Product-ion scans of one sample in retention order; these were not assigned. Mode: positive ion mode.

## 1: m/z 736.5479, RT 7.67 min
74.099/7;
135.121/1;
147.119/1;
184.074/3;
185.074/1;
186.077/1;
313.277/4;
333.209/2;
339.285/2;
351.219/2;
367.211/1;
369.351/8;
418.285/3;
437.332/4;
439.334/5;
465.367/6;
491.375/8;
493.389/2;
495.261/5;
534.405/3;
575.501/20;
603.541/1;
607.373/3;
611.241/2;
612.574/13;
659.377/2;
663.457/3;
701.548/3;
719.562/8;
736.546/100

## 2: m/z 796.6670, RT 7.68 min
184.073/100;
612.572/7;
613.573/51;
736.556/6;
737.564/96;
778.657/7

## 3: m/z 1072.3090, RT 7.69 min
184.074/1;
221.085/1;
223.063/2;
267.001/1;
281.050/4;
285.020/1;
297.083/2;
299.063/1;
341.019/3;
355.070/16;
359.030/2;
369.127/1;
371.102/16;
429.090/11;
445.121/14;
503.111/5;
519.141/2;
577.123/2;
631.571/2;
631.598/1;
653.555/4;
653.609/3;
741.204/1;
777.538/5;
777.569/1;
777.600/2;
777.627/1;
799.186/1;
836.623/4;
836.695/1;
1021.265/1;
1037.270/14;
1072.311/100

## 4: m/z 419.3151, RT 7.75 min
71.093/3;
86.095/1;
149.022/19;
162.946/22;
180.957/5;
184.071/2;
222.023/5;
240.030/5;
262.251/6;
264.269/2;
288.195/5;
293.178/3;
362.383/5;
410.314/22;
419.315/100

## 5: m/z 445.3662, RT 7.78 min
73.055/14;
109.099/7;
125.129/8;
135.118/8;
139.074/12;
147.064/11;
149.047/6;
163.150/6;
167.069/6;
289.288/6;
307.300/12;
324.990/4;
341.012/38;
359.031/22;
415.311/28;
427.356/19;
429.087/9;
445.365/100

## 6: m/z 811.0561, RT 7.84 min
146.981/3;
184.073/100;
185.076/4;
264.268/2;
587.593/2;
613.605/3;
626.587/27;
627.530/2;
627.588/54;
628.536/3;
628.590/38;
630.621/4;
631.616/3;
750.581/21;
751.583/80;
752.528/4;
752.583/83;
776.595/3;
787.664/9;
792.668/5;
793.674/13;
809.050/2

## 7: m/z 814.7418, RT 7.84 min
125.000/4;
184.073/100;
185.076/29;
796.680/9;
812.062/5

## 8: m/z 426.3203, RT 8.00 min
86.099/3;
93.071/1;
118.919/2;
121.105/1;
136.927/1;
162.947/14;
180.956/3;
184.071/1;
198.966/1;
222.021/6;
240.031/4;
262.253/7;
263.261/1;
264.267/8;
295.207/2;
295.708/1;
344.982/2;
387.775/1;
396.779/1;
417.315/22;
417.816/5;
426.319/100

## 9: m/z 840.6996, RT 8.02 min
124.999/1;
184.073/35;
185.076/3;
525.838/1;
612.608/2;
613.618/1;
630.617/1;
632.634/1;
652.603/24;
656.572/2;
657.575/2;
657.634/1;
776.599/19;
780.616/1;
781.568/7;
781.620/3;
782.577/1;
810.649/1;
811.141/1;
822.688/1;
835.667/10;
837.969/1;
840.702/100

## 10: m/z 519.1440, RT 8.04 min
73.046/2;
147.066/15;
181.086/11;
221.082/12;
223.066/4;
281.050/100;
299.069/29;
326.965/40;
341.021/26;
415.046/62;
429.094/23;
503.109/31;
519.137/25

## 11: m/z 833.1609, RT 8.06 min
146.981/2;
184.072/79;
387.286/2;
475.374/3;
524.865/2;
612.615/6;
630.630/3;
631.621/9;
644.633/6;
649.511/4;
650.520/10;
650.581/12;
650.624/2;
650.640/3;
692.613/2;
773.508/3;
774.508/13;
774.540/2;
774.573/27;
774.649/2;
803.619/10;
804.121/3;
816.647/3;
830.973/5;
830.994/4;
831.069/6;
833.157/100

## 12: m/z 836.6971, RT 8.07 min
184.073/4;
652.600/7;
653.604/55;
776.596/8;
777.597/100

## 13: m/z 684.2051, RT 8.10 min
73.046/1;
147.066/1;
149.044/1;
207.030/2;
221.084/6;
225.042/2;
266.999/2;
281.051/4;
285.008/1;
295.106/2;
299.063/1;
324.986/1;
341.018/19;
355.070/12;
359.028/5;
400.985/2;
427.709/1;
429.090/31;
445.124/1;
475.007/1;
651.156/1;
666.644/2;
667.172/1;
684.204/100

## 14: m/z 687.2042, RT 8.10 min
208.037/1;
221.085/4;
222.085/3;
267.993/2;
319.189/2;
341.018/5;
342.018/7;
343.016/6;
344.020/2;
355.067/3;
356.066/3;
357.068/3;
358.072/7;
361.030/1;
362.026/2;
429.095/2;
430.093/6;
431.088/10;
432.085/11;
525.883/1;
655.604/1;
687.203/100

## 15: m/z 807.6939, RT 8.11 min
184.073/2;
185.076/1;
264.269/1;
448.357/1;
594.614/1;
600.608/1;
618.615/1;
624.509/2;
624.571/2;
624.628/10;
748.496/2;
748.619/26;
805.131/1;
807.692/100

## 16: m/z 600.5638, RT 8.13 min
250.254/7;
264.268/80;
299.260/4;
313.273/22;
327.289/16;
341.311/2;
439.382/10;
565.518/67;
583.522/3;
600.570/100

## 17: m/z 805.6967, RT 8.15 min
184.073/13;
185.076/5;
186.077/6;
187.081/1;
415.286/1;
465.236/1;
622.488/5;
622.552/1;
745.495/2;
746.490/5;
747.484/1;
787.648/1;
794.593/1;
801.693/2;
802.690/2;
805.699/100

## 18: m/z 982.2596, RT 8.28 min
147.070/1;
184.072/1;
223.063/2;
267.000/2;
281.050/6;
285.008/1;
297.083/2;
299.062/2;
341.016/6;
355.070/17;
359.030/1;
371.101/19;
373.081/1;
415.046/1;
429.088/10;
445.120/15;
503.108/3;
519.139/3;
837.677/1;
842.664/1;
900.654/1;
922.642/5;
965.721/1;
965.775/1;
979.098/1;
982.260/100

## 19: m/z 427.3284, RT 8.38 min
83.087/1;
86.098/2;
93.071/2;
118.919/1;
131.087/1;
136.931/1;
136.943/1;
162.947/14;
163.946/1;
180.959/3;
184.072/3;
185.116/4;
203.129/1;
222.019/4;
240.029/2;
262.983/2;
264.269/8;
295.208/1;
297.240/1;
308.219/1;
341.134/1;
345.129/1;
383.168/2;
417.019/2;
418.322/19;
418.821/7;
424.351/1;
427.327/100

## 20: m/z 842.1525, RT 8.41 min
184.072/72;
185.076/6;
392.388/3;
526.343/4;
526.842/3;
543.404/3;
614.622/9;
632.633/7;
633.639/3;
652.508/2;
654.619/87;
778.610/100;
782.643/2;
783.537/3;
783.573/6;
812.629/2;
825.661/2;
837.686/39;
839.937/4;
842.165/62

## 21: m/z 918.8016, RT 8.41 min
104.107/5;
184.072/6;
575.501/2;
576.504/1;
577.518/2;
637.488/2;
779.619/1;
817.704/1;
836.649/1;
836.692/2;
837.679/2;
837.701/6;
838.677/1;
839.689/2;
859.582/5;
876.673/2;
876.694/1;
888.167/3;
888.659/1;
889.614/2;
913.685/1;
914.674/1;
915.853/3;
918.803/100

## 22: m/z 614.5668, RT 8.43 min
264.269/3;
313.274/14;
341.306/14;
579.536/100;
597.547/3;
614.574/10

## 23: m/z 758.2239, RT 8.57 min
147.065/1;
149.044/1;
184.073/12;
207.032/1;
221.083/3;
225.042/1;
239.094/1;
266.998/1;
281.051/17;
295.102/1;
299.062/5;
326.966/1;
341.018/9;
355.070/6;
359.029/2;
369.122/1;
400.987/1;
415.036/6;
429.089/10;
475.006/1;
503.107/15;
741.196/1;
758.223/100

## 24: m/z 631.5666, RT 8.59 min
250.252/9;
251.256/7;
262.253/100;
263.256/80;
264.269/9;
265.273/6;
280.263/15;
281.266/11;
368.389/2;
369.392/4;
601.613/8;
613.613/35;
631.568/14

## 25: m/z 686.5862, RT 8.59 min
406.301/1;
432.351/1;
523.470/1;
684.422/1;
686.590/100

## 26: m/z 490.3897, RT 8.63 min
100.113/39;
223.065/5;
224.064/7;
225.045/7;
342.021/57;
429.093/3;
430.088/100;
438.317/13;
490.388/39

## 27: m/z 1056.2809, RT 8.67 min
223.064/1;
267.001/1;
281.049/4;
285.005/1;
297.083/2;
299.061/1;
341.018/4;
355.069/15;
359.028/1;
371.101/18;
415.036/1;
429.088/9;
445.120/12;
503.107/3;
519.139/2;
593.155/1;
595.148/1;
747.468/1;
915.707/7;
938.710/1;
1018.119/1;
1052.867/1;
1052.906/2;
1056.279/100

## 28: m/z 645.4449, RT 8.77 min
121.097/1;
133.104/1;
159.119/1;
173.135/1;
250.252/1;
251.254/1;
262.252/10;
263.254/7;
264.268/5;
265.271/3;
276.274/1;
278.280/1;
279.282/1;
280.270/1;
365.320/1;
369.352/1;
382.396/1;
401.221/3;
439.282/1;
589.371/3;
615.629/1;
627.513/1;
627.569/1;
627.624/3;
643.582/1;
645.444/100

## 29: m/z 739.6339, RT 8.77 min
59.062/11;
100.115/1;
311.229/1;
370.356/1;
556.499/2;
620.639/1;
680.499/2;
703.568/2;
704.565/1;
739.630/100

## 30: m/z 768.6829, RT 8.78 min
88.079/2;
88.113/16;
89.118/1;
161.132/1;
184.072/12;
282.272/1;
308.298/1;
369.349/1;
467.372/18;
495.402/13;
495.426/3;
523.475/1;
547.459/1;
563.513/1;
563.551/1;
579.536/12;
585.520/1;
627.533/7;
701.650/1;
709.522/2;
766.187/2;
768.677/100

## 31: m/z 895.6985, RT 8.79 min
184.073/8;
185.073/1;
603.535/1;
613.474/1;
613.488/2;
615.509/2;
645.486/1;
654.620/1;
751.586/1;
778.611/5;
810.584/1;
810.654/1;
835.549/1;
835.664/3;
837.681/12;
837.731/1;
865.660/1;
877.722/2;
878.734/4;
895.707/100

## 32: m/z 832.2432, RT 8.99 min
147.064/1;
184.072/1;
207.031/1;
221.083/5;
239.094/1;
266.998/2;
281.050/10;
295.103/1;
299.061/2;
326.966/1;
341.017/4;
355.070/33;
359.029/1;
400.984/1;
415.036/4;
429.088/5;
489.054/1;
503.108/6;
577.127/3;
815.213/1;
832.242/100

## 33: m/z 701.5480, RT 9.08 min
105.001/1;
184.074/1;
333.201/4;
359.285/1;
430.308/1;
431.309/1;
538.491/1;
563.438/1;
581.546/2;
603.526/1;
641.292/1;
683.555/1;
701.544/100

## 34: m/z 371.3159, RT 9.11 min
73.047/17;
81.071/3;
119.085/3;
129.053/5;
133.011/2;
133.102/3;
135.116/3;
136.118/3;
137.130/2;
147.115/3;
148.118/7;
149.043/3;
149.123/4;
150.136/3;
161.132/3;
162.134/5;
163.139/4;
175.148/3;
207.033/3;
244.216/2;
245.215/2;
249.249/3;
250.966/14;
261.248/4;
265.019/6;
266.998/66;
267.997/4;
268.976/10;
278.976/3;
281.050/14;
285.009/18;
289.281/2;
299.061/7;
355.070/100;
355.221/2;
356.069/8

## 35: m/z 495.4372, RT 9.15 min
57.076/1;
71.088/3;
109.098/1;
183.176/1;
211.205/2;
413.266/18;
435.805/3;
495.437/100

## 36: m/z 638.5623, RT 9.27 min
57.072/8;
81.087/4;
85.104/4;
95.092/4;
109.102/11;
268.299/35;
269.302/38;
269.316/7;
270.307/21;
283.261/12;
287.316/11;
296.337/8;
309.281/4;
311.308/5;
339.291/11;
342.369/11;
355.064/8;
369.391/33;
370.397/41;
453.119/16;
509.182/17;
565.255/23;
603.536/67;
620.633/5;
620.659/100;
620.689/7;
621.309/50;
638.560/36

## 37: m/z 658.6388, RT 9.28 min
360.352/14;
640.630/100;
658.649/55

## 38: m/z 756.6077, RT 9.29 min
184.072/4;
264.269/1;
337.242/18;
355.253/7;
373.262/1;
397.293/2;
415.306/1;
416.311/1;
573.485/1;
636.537/1;
696.588/35;
697.471/1;
714.595/2;
741.599/1;
756.609/100

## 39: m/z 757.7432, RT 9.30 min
100.113/7;
184.073/65;
264.268/3;
281.050/4;
337.241/35;
338.246/24;
355.251/18;
356.254/11;
389.268/3;
397.295/4;
398.298/6;
416.300/3;
479.401/2;
503.497/5;
574.494/6;
636.521/4;
688.567/2;
696.579/8;
697.590/100;
739.608/4;
755.211/3;
756.145/2

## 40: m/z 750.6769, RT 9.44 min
88.077/2;
88.113/17;
295.225/1;
361.276/1;
369.351/1;
451.378/3;
453.393/5;
465.391/1;
467.406/1;
477.394/5;
479.410/2;
491.410/3;
493.424/2;
505.422/1;
521.454/2;
522.521/1;
547.476/1;
549.490/3;
550.574/1;
561.488/2;
563.504/1;
575.503/4;
577.517/1;
589.514/1;
603.531/1;
732.719/1;
750.673/100

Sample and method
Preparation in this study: Serum lipid extraction.
Method: LC-QTOF positive mode
Run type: pooled QC
Dataset: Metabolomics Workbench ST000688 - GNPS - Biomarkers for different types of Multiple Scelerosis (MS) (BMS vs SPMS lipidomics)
